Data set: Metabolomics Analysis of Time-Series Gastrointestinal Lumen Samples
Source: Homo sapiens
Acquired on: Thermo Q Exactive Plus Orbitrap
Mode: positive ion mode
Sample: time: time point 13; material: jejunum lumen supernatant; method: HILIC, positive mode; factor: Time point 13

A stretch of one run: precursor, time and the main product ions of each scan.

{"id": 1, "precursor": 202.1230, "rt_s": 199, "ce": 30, "peak_list": [[202.1233, 100], [143.0705, 14], [184.0973, 2], [196.1625, 1], [71.9897, 1]]}

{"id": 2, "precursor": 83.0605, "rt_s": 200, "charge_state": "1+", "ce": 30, "peak_list": [[83.0605, 100], [56.0499, 2]]}

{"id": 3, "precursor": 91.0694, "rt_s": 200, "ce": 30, "peak_list": [[91.0694, 100]]}

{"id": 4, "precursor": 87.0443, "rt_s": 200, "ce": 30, "peak_list": [[87.0443, 100], [63.9578, 1]]}

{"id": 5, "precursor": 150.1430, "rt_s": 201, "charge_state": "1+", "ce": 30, "peak_list": [[91.0694, 100], [150.1431, 29], [60.0811, 9]]}

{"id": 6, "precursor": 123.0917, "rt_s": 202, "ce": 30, "peak_list": [[108.0766, 100], [107.0733, 14], [82.0652, 8]]}

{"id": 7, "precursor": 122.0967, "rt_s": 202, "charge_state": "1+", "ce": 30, "peak_list": [[122.0967, 100], [107.0732, 11]]}

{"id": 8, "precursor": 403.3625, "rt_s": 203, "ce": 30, "peak_list": [[85.0286, 100], [403.3618, 66], [60.0811, 12], [344.2874, 6], [144.1024, 2]]}

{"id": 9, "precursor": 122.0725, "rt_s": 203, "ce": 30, "peak_list": [[107.0732, 100], [122.0749, 6], [122.0706, 5]]}

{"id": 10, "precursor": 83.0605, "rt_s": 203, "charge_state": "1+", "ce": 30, "peak_list": [[83.0605, 100], [56.0499, 2]]}

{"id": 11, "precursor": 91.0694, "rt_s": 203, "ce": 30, "peak_list": [[91.0693, 100], [65.3445, 2], [71.3997, 2], [60.3166, 1]]}

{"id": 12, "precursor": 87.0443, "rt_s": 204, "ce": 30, "peak_list": [[87.0443, 100], [60.5537, 3]]}

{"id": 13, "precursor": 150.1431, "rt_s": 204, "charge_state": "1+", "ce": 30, "peak_list": [[91.0694, 100], [150.1431, 27], [60.0811, 9]]}

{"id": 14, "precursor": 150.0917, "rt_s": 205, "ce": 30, "peak_list": [[91.0694, 100], [60.0811, 9], [150.0917, 5]]}

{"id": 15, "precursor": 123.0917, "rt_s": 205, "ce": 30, "peak_list": [[108.0766, 100], [107.0735, 14], [82.0653, 10]]}

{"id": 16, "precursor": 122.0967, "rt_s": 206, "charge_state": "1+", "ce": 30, "peak_list": [[122.0966, 100], [107.0732, 8]]}

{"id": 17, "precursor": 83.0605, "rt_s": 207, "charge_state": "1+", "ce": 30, "peak_list": [[83.0605, 100], [56.0499, 2]]}

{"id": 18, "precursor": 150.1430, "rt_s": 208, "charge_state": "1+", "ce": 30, "peak_list": [[91.0693, 100], [150.1430, 27], [60.0811, 8]]}

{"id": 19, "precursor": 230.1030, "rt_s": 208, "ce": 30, "peak_list": [[230.0998, 100], [81.0337, 49], [212.0918, 22], [182.0816, 21], [140.0709, 13], [194.0809, 8], [96.0447, 7], [98.0604, 7], [152.0709, 7], [166.0867, 6], [129.0549, 5], [215.0961, 5], [188.0921, 5], [111.0444, 4], [184.0966, 4], [72.0446, 4], [83.0494, 4], [124.0873, 2], [97.0286, 2], [124.0760, 2], [74.0603, 2], [180.0664, 2]]}

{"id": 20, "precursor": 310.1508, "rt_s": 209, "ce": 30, "peak_list": [[230.1178, 100], [251.0921, 82], [69.0702, 81], [264.1225, 72], [134.8865, 64]]}

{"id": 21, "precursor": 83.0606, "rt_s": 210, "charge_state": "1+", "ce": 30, "peak_list": [[83.0605, 100], [56.0499, 2]]}

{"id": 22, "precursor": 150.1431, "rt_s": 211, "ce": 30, "peak_list": [[91.0694, 100], [150.1431, 25], [60.0811, 8]]}

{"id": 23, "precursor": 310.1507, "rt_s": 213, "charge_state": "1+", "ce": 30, "peak_list": [[264.1245, 100], [292.1171, 73], [85.0285, 58], [136.0767, 53], [251.0931, 53], [149.8593, 48], [97.1010, 40], [87.0456, 39]]}

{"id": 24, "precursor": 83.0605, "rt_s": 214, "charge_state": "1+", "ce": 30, "peak_list": [[83.0606, 100], [56.0499, 2]]}

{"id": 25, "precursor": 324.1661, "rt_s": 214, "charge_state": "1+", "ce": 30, "peak_list": [[244.0965, 100], [81.0332, 21], [297.7928, 19], [69.0421, 15]]}

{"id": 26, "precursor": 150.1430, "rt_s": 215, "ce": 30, "peak_list": [[91.0693, 100], [150.1428, 27], [60.0812, 7]]}

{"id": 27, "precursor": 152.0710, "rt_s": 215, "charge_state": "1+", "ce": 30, "peak_list": [[152.0710, 100], [110.0602, 1]]}

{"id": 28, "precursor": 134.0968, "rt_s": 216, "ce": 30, "peak_list": [[134.0968, 100], [124.0759, 2], [68.9911, 1], [86.0136, 1]]}

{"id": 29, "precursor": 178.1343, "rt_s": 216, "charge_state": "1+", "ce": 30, "peak_list": [[178.1353, 100], [146.0323, 2], [132.0656, 2]]}

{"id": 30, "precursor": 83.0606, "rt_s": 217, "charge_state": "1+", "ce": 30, "peak_list": [[83.0605, 100], [56.0498, 2]]}

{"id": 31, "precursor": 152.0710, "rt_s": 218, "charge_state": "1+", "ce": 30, "peak_list": [[152.0709, 100], [110.0603, 1]]}

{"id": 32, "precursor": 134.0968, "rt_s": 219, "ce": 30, "peak_list": [[134.0967, 100], [124.0759, 2], [82.0582, 1]]}

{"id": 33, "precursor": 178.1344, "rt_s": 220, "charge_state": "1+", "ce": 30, "peak_list": [[178.1348, 100], [88.0216, 1]]}

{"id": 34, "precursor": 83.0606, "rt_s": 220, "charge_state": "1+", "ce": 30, "peak_list": [[83.0606, 100], [56.0499, 2]]}

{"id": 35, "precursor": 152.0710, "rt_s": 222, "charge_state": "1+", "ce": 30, "peak_list": [[152.0710, 100], [110.0602, 1]]}

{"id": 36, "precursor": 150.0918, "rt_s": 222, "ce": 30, "peak_list": [[150.0918, 100], [91.0694, 14], [107.0732, 14], [60.0809, 1]]}

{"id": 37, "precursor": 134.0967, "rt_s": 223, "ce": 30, "peak_list": [[134.0967, 100]]}

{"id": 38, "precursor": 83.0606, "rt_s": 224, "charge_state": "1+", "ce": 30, "peak_list": [[83.0605, 100], [56.0498, 2]]}

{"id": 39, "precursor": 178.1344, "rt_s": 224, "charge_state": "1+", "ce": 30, "peak_list": [[178.1359, 100], [178.0866, 1], [178.1719, 1]]}

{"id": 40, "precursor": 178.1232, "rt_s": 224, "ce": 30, "peak_list": [[178.1369, 100], [178.1212, 32], [178.0881, 2]]}

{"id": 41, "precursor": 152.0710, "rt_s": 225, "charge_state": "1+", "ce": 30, "peak_list": [[152.0710, 100], [110.0605, 1]]}

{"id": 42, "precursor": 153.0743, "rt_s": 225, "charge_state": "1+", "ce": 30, "peak_list": [[153.0746, 100], [111.0806, 1]]}

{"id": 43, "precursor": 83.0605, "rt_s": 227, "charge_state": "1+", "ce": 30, "peak_list": [[83.0605, 100], [56.0499, 2]]}

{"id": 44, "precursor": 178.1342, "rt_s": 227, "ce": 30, "peak_list": [[107.0730, 100], [108.0804, 80]]}

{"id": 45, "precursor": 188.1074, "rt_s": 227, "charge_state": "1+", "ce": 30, "peak_list": [[188.1074, 100], [124.0754, 1]]}

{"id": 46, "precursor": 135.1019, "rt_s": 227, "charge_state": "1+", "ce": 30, "peak_list": [[135.1002, 100], [73.8156, 20], [72.1216, 20]]}

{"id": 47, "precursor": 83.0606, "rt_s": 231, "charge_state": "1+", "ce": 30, "peak_list": [[83.0605, 100], [56.0499, 2]]}

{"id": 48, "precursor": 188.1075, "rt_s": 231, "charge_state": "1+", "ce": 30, "peak_list": [[188.1074, 100], [188.0667, 1], [188.1387, 1], [188.1467, 1]]}

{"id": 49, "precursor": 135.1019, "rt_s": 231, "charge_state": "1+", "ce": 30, "peak_list": [[135.1003, 100], [73.0652, 30], [113.9457, 26]]}

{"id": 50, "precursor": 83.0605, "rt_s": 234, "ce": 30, "peak_list": [[83.0605, 100], [56.0499, 2]]}

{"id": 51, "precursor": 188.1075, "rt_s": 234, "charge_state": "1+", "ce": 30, "peak_list": [[188.1074, 100], [160.1125, 1]]}

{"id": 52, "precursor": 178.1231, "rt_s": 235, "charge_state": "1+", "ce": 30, "peak_list": [[178.1226, 100], [178.0863, 2], [178.1608, 1]]}

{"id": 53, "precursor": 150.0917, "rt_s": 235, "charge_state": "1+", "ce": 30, "peak_list": [[150.0918, 100], [107.0732, 13], [91.0694, 6], [140.0349, 1], [122.0600, 1]]}

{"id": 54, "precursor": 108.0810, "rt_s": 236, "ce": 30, "peak_list": [[108.0810, 100], [80.0496, 40]]}

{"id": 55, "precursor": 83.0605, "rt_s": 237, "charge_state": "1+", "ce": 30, "peak_list": [[83.0605, 100], [56.0499, 2]]}

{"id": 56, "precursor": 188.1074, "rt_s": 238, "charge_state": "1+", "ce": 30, "peak_list": [[188.1074, 100], [160.1125, 1]]}

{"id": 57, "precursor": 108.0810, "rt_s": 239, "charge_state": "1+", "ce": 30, "peak_list": [[108.0810, 100], [80.0496, 46]]}

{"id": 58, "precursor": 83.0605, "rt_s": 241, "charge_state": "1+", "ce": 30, "peak_list": [[83.0605, 100], [56.0499, 2]]}

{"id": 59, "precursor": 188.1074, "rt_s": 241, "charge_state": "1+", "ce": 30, "peak_list": [[188.1074, 100], [188.0752, 1]]}

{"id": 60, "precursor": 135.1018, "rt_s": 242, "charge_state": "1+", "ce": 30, "peak_list": [[73.0649, 100], [74.7625, 65], [72.3326, 64], [107.9245, 62], [69.5162, 61]]}

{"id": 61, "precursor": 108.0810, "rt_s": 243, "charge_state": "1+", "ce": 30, "peak_list": [[108.0810, 100], [80.0496, 44]]}

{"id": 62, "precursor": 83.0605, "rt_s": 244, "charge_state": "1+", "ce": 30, "peak_list": [[83.0605, 100], [56.0499, 2]]}

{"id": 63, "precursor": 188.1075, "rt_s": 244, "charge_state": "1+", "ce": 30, "peak_list": [[188.1074, 100], [188.0747, 1]]}
